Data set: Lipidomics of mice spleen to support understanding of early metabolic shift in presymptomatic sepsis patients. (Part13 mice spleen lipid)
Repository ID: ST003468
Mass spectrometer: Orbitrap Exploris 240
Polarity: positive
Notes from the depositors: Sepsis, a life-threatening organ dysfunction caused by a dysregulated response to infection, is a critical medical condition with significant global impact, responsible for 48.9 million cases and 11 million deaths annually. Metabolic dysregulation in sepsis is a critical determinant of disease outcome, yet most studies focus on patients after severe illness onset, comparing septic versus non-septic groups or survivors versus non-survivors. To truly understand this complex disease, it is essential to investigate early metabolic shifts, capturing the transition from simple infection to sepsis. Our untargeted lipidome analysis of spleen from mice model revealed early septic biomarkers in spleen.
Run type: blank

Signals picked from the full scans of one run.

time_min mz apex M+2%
0.15 354.229 1.3e5 -
0.15 432.239 8.5e4 -
0.15 460.270 7.8e4 -
0.15 736.543 7.0e4 -
0.15 387.180 5.5e4 -
0.51 354.229 7.0e4 -
0.55 331.916 5.6e4 -
0.56 278.893 1.0e5 -
0.56 542.886 4.8e4 -
0.56 500.840 4.7e4 -
0.57 564.359 2.0e5 -
0.57 608.386 1.6e5 -
0.57 412.210 1.3e5 -
0.57 652.412 1.1e5 -
0.57 254.161 7.7e4 -
0.57 696.439 6.3e4 -
0.57 414.868 5.9e4 -
0.57 402.233 4.7e4 -
0.57 482.856 4.6e4 -
0.58 257.101 2.2e5 -
0.58 371.241 2.1e5 -
0.58 362.926 2.0e5 -
0.58 566.889 1.9e5 -
0.58 492.884 1.9e5 -
0.58 235.119 1.6e5 -
0.58 560.872 1.5e5 -
0.58 305.157 1.5e5 -
0.58 325.174 1.5e5 -
0.58 356.909 1.3e5 -
0.58 267.077 1.3e5 -
0.58 300.202 1.3e5 -
0.58 628.859 1.3e5 -
0.58 231.084 9.7e4 -
0.58 371.227 9.0e4 -
0.58 275.110 7.3e4 -
0.58 291.142 7.1e4 -
0.58 247.115 7.1e4 -
0.58 267.132 6.9e4 -
0.58 322.210 5.8e4 -
0.58 622.843 5.5e4 -
0.58 335.125 5.3e4 -
0.58 284.207 5.1e4 -
0.59 220.935 1.6e5 -
0.59 319.199 1.5e5 -
0.59 210.110 1.1e5 -
0.59 297.217 9.3e4 -
0.59 690.830 7.8e4 -
0.59 554.855 5.9e4 -
0.59 316.212 5.7e4 -
0.60 325.249 1.8e5 -
0.60 231.120 1.3e5 -
0.60 225.110 1.3e5 -
0.60 311.233 1.1e5 -
0.60 245.136 8.5e4 -
0.62 339.264 1.1e5 -
0.62 251.126 7.9e4 -
0.62 287.147 7.2e4 -
0.62 1040.632 6.7e4 -
0.62 272.944 6.0e4 -
0.62 269.136 5.8e4 -
0.62 227.128 5.6e4 -
0.62 279.158 5.3e4 -
0.62 283.152 5.3e4 -
0.62 294.878 4.8e4 -
0.63 271.152 2.0e5 -
0.63 418.880 1.5e5 -
0.63 262.218 1.3e5 -
0.63 329.194 1.1e5 -
0.63 486.867 1.1e5 -
0.63 231.159 1.0e5 -
0.63 301.141 7.9e4 -
0.63 304.896 7.3e4 -
0.63 317.174 6.9e4 -
0.63 263.164 6.8e4 -
0.63 557.851 6.5e4 -
0.63 267.158 6.5e4 -
0.63 265.142 6.4e4 -
0.63 211.133 6.1e4 -
0.63 228.232 6.0e4 -
0.63 535.837 5.9e4 -
0.63 368.243 5.6e4 -
0.63 833.509 5.5e4 -
0.63 253.142 5.4e4 -
0.63 295.211 5.1e4 -
0.63 255.158 5.1e4 -
0.64 350.892 2.0e5 -
0.64 324.238 1.5e5 -
0.64 289.201 9.5e4 -
0.64 281.174 9.5e4 -
0.64 513.322 8.1e4 -
0.64 246.207 7.1e4 -
0.64 203.143 7.0e4 -
0.64 229.143 5.5e4 -
0.64 964.584 5.5e4 -
0.64 279.180 5.2e4 -
0.64 334.915 5.0e4 -
0.64 746.562 4.8e4 -
0.64 344.242 4.6e4 -
0.65 260.203 1.9e5 -
0.65 264.232 1.0e5 -
0.65 367.295 9.2e4 -
0.65 283.190 6.9e4 -
0.65 382.259 6.6e4 -
0.65 595.372 6.4e4 -
0.65 232.227 5.9e4 -
0.65 271.190 4.9e4 -
0.65 617.385 4.8e4 -
0.65 305.174 4.8e4 -
0.65 342.264 4.7e4 -
0.66 384.296 2.2e5 -
0.66 207.159 1.1e5 -
0.66 244.191 5.7e4 -
0.66 225.148 5.4e4 -
0.66 548.837 5.3e4 -
0.66 325.201 4.7e4 -
0.66 723.542 4.6e4 -
0.67 304.263 1.9e5 -
0.67 239.164 8.6e4 -
0.67 265.201 8.4e4 -
0.67 521.829 7.5e4 -
0.67 425.311 6.8e4 -
0.67 372.274 6.5e4 -
0.67 291.195 6.0e4 -
0.67 293.196 5.2e4 -
0.67 209.154 5.2e4 -
0.68 290.269 2.2e5 -
0.68 309.206 8.9e4 -
0.68 381.311 7.8e4 -
0.68 248.222 7.1e4 -
0.68 237.148 6.4e4 -
0.68 257.175 4.8e4 -
0.69 250.178 1.7e5 -
0.69 306.264 1.6e5 -
0.69 498.363 1.4e5 -
0.69 323.243 1.1e5 -
0.69 412.290 8.1e4 -
0.69 340.269 7.4e4 -
0.69 211.169 6.4e4 -
0.70 500.379 1.7e5 -
0.70 313.097 1.0e5 -
0.70 412.863 9.3e4 -
0.70 265.180 7.3e4 -
0.70 307.189 7.2e4 -
0.70 470.332 6.2e4 -
0.70 354.228 5.2e4 -
0.71 558.422 1.8e5 -
0.71 398.311 1.1e5 -
0.71 288.234 9.3e4 -
0.71 311.222 7.8e4 -
0.71 330.264 7.1e4 -
0.71 426.306 6.8e4 -
0.71 628.184 6.7e4 -
0.71 356.279 5.9e4 -
0.71 293.211 5.8e4 -
0.71 351.216 4.6e4 -
0.73 223.169 8.2e4 -
0.73 484.348 7.7e4 -
0.73 260.258 7.5e4 -
0.73 219.138 6.8e4 -
0.73 285.206 6.2e4 -
0.73 414.285 5.3e4 -
0.74 260.222 2.0e5 -
0.74 306.290 5.6e4 -
0.74 614.449 5.2e4 -
0.74 235.169 4.9e4 -
0.75 474.285 1.7e5 -
0.75 432.238 1.7e5 -
0.75 461.272 1.6e5 -
0.75 456.353 1.0e5 -
0.75 237.185 7.3e4 -
0.75 213.146 5.0e4 -
0.76 293.232 8.0e4 -
0.76 276.253 6.7e4 -
0.77 249.185 1.1e5 -
0.78 343.295 1.4e5 -
0.78 631.895 7.0e4 -
0.78 342.300 5.6e4 -
0.78 672.489 5.2e4 -
0.79 437.194 1.7e5 -
0.79 387.193 1.4e5 -
0.79 368.300 8.3e4 -
0.79 543.842 7.8e4 -
0.79 384.311 4.9e4 -
0.79 317.286 4.7e4 -
0.80 416.215 1.9e5 -
0.80 318.282 1.3e5 -
0.80 453.167 1.3e5 -
0.80 269.211 1.2e5 -
0.80 251.201 9.2e4 -
0.80 351.274 7.2e4 -
0.80 674.505 7.1e4 -
0.80 436.149 6.8e4 -
0.80 413.073 4.6e4 -
0.81 355.070 1.7e5 -
0.81 358.295 1.1e5 -
0.81 513.823 6.0e4 -
0.81 379.305 4.7e4 -
0.82 375.322 9.0e4 -
0.82 214.253 8.8e4 -
0.82 601.374 6.4e4 -
0.82 730.531 5.2e4 -
0.82 274.975 4.9e4 -
0.82 302.142 4.9e4 -
0.84 426.342 1.9e5 -
0.84 316.265 1.7e5 -
0.84 203.086 1.5e5 -
0.84 313.237 9.4e4 -
0.84 315.269 7.7e4 -
0.84 442.271 7.4e4 -
0.84 573.860 6.8e4 -
0.84 480.850 6.7e4 -
0.84 499.816 6.7e4 -
0.84 242.248 6.7e4 -
0.84 477.802 5.9e4 -
0.85 316.284 7.8e4 -
0.85 270.206 6.7e4 -
0.85 675.419 4.7e4 -
0.88 223.064 1.6e5 -
0.88 297.083 7.5e4 -
0.88 337.075 5.0e4 -
0.88 485.387 4.9e4 -
0.91 478.322 9.4e4 -
0.91 277.216 6.6e4 -
0.91 221.117 5.0e4 -
0.92 241.216 4.9e4 -
0.93 381.254 1.2e5 -
0.95 335.125 7.6e4 -
0.95 487.092 6.6e4 -
0.95 542.426 5.8e4 -
0.96 510.168 9.5e4 32
0.96 358.201 6.7e4 -
0.96 344.875 6.2e4 -
0.96 351.099 5.7e4 -
0.96 313.143 5.3e4 -
0.97 447.099 8.7e4 -
0.97 347.212 5.9e4 -
0.99 429.089 7.0e4 -
1.00 301.249 1.3e5 -
1.01 301.141 9.3e4 -
1.01 302.269 7.9e4 -
1.02 279.159 5.8e4 -
1.03 271.227 6.0e4 -
1.07 299.078 1.8e5 -
1.07 224.062 1.4e5 -
1.07 300.061 1.3e5 -
1.07 225.061 1.2e5 -
1.07 355.070 9.4e4 -
1.07 301.058 7.8e4 -
1.07 273.254 4.8e4 -
1.08 281.051 2.0e5 -
1.08 225.043 1.7e5 -
1.08 736.542 6.1e4 -
1.08 325.228 5.2e4 -
1.08 272.295 4.8e4 -
1.11 316.321 9.7e4 -
1.15 300.290 9.6e4 -
1.16 482.324 1.0e5 -
1.19 539.128 5.3e4 -
1.21 332.316 8.4e4 -
1.22 561.110 5.6e4 37
1.22 326.378 5.5e4 -
1.22 577.084 4.6e4 -
1.24 584.187 1.4e5 32
1.24 521.118 1.2e5 32
1.25 556.155 8.4e4 29
1.29 284.331 1.9e5 -
1.29 272.258 9.4e4 -
1.29 297.242 7.9e4 -
1.29 330.337 5.8e4 -
1.29 314.269 5.2e4 -
1.30 652.414 7.3e4 -
1.30 632.153 6.5e4 37
1.30 341.305 5.1e4 -
1.31 207.174 1.1e5 -
1.31 299.258 7.4e4 -
1.31 295.227 4.8e4 -
1.33 329.280 8.7e4 -
1.34 580.361 1.0e5 -
1.35 496.340 1.0e5 -
1.38 251.047 9.9e4 -
1.39 736.543 1.8e5 -
1.39 354.229 1.3e5 -
1.39 415.212 6.4e4 -
1.40 474.833 4.7e4 -
1.41 299.078 1.8e5 -
1.41 281.051 1.6e5 -
1.41 551.381 1.5e5 -
1.41 224.063 1.5e5 -
1.41 225.061 1.4e5 -
1.41 225.043 1.4e5 -
1.41 613.352 1.1e5 -
1.41 372.347 8.9e4 -
1.41 548.301 5.8e4 -
1.41 227.022 5.5e4 -
1.41 617.385 5.4e4 -
1.41 408.852 4.8e4 -
1.41 491.810 4.8e4 -
1.42 355.070 2.1e5 -
1.42 604.363 1.9e5 -
1.42 522.204 1.6e5 36
1.42 232.928 1.6e5 -
1.42 300.061 1.2e5 -
1.42 301.058 8.3e4 -
1.42 494.173 7.5e4 -
1.42 429.089 6.4e4 -
1.42 248.059 4.8e4 -
1.44 531.274 8.4e4 -
1.44 469.393 7.0e4 -
1.45 242.284 1.2e5 -
1.45 550.446 6.2e4 -
1.46 549.149 7.1e4 -
1.48 428.374 1.4e5 -
1.55 319.284 7.6e4 -
1.56 609.881 6.3e4 -
1.56 306.872 5.9e4 -
1.56 298.878 5.4e4 -
1.56 477.802 4.7e4 -
1.56 358.368 4.7e4 -
1.57 724.410 2.1e5 -
1.57 819.460 1.0e5 -
1.57 595.137 1.0e5 -
1.57 491.309 9.4e4 -
1.57 695.357 8.5e4 -
1.57 748.540 6.4e4 -
1.57 263.081 5.3e4 -
1.57 362.886 5.2e4 -
1.57 551.847 4.7e4 -
1.58 736.542 1.9e5 -
1.58 255.944 1.4e5 -
1.58 668.347 1.3e5 -
1.58 300.915 6.0e4 -
1.58 653.908 4.7e4 -
1.60 286.274 7.8e4 -
1.65 613.148 5.9e4 -
1.65 658.206 4.9e4 -
1.66 220.183 1.2e5 -
1.66 205.159 7.0e4 -
1.72 630.174 1.0e5 43
1.72 650.439 6.9e4 -
1.78 498.356 6.2e4 -
1.83 706.172 6.1e4 -
1.83 707.173 4.6e4 -
1.87 357.311 1.6e5 -
1.91 270.279 4.6e4 -
1.92 524.372 4.6e4 -
2.00 223.064 2.1e5 -
2.00 298.347 1.9e5 -
2.00 297.082 5.6e4 -
2.01 596.223 1.6e5 36
2.01 559.131 1.4e5 35
2.01 400.378 7.3e4 -
2.01 315.093 6.5e4 -
2.01 445.120 6.3e4 -
2.01 568.192 6.0e4 -
2.01 286.927 5.4e4 -
2.01 225.043 5.2e4 -
2.02 840.127 5.5e4 -
2.02 299.062 4.8e4 -
2.04 623.168 4.6e4 -
2.16 415.237 5.0e4 -
2.22 228.196 6.0e4 -
2.23 355.070 1.1e5 -
2.23 710.431 8.5e4 -
2.23 459.416 7.4e4 -
2.36 704.193 1.3e5 46
2.39 654.332 1.5e5 -
2.39 710.394 1.1e5 -
2.44 431.384 5.4e4 -
2.44 459.416 5.0e4 -
2.50 704.193 8.7e4 48
2.59 469.081 7.4e4 -
2.59 447.100 4.9e4 -
2.62 548.394 7.1e4 -
2.63 520.363 7.9e4 -
2.63 576.426 7.7e4 -
2.66 780.191 5.9e4 62
2.81 425.305 4.6e4 -
2.91 688.162 5.6e4 51
2.92 445.120 2.1e5 19
2.92 355.070 1.0e5 -
2.92 225.061 4.9e4 -
2.92 705.520 4.7e4 -
2.93 593.158 1.7e5 32
2.93 649.124 1.4e5 53
2.93 670.243 1.0e5 42
2.93 633.151 5.8e4 -
2.93 389.112 5.7e4 -
2.93 224.063 5.6e4 -
3.00 732.224 6.3e4 48
3.07 592.420 6.3e4 -
3.15 487.447 4.7e4 -
3.16 443.268 1.0e5 -
3.16 518.369 4.8e4 -
3.19 595.372 5.4e4 -
3.19 573.360 5.4e4 -
3.20 898.169 6.0e4 -
3.22 549.918 6.1e4 -
3.22 909.556 4.9e4 -
3.25 1014.253 6.3e4 -
3.26 464.374 8.1e4 -
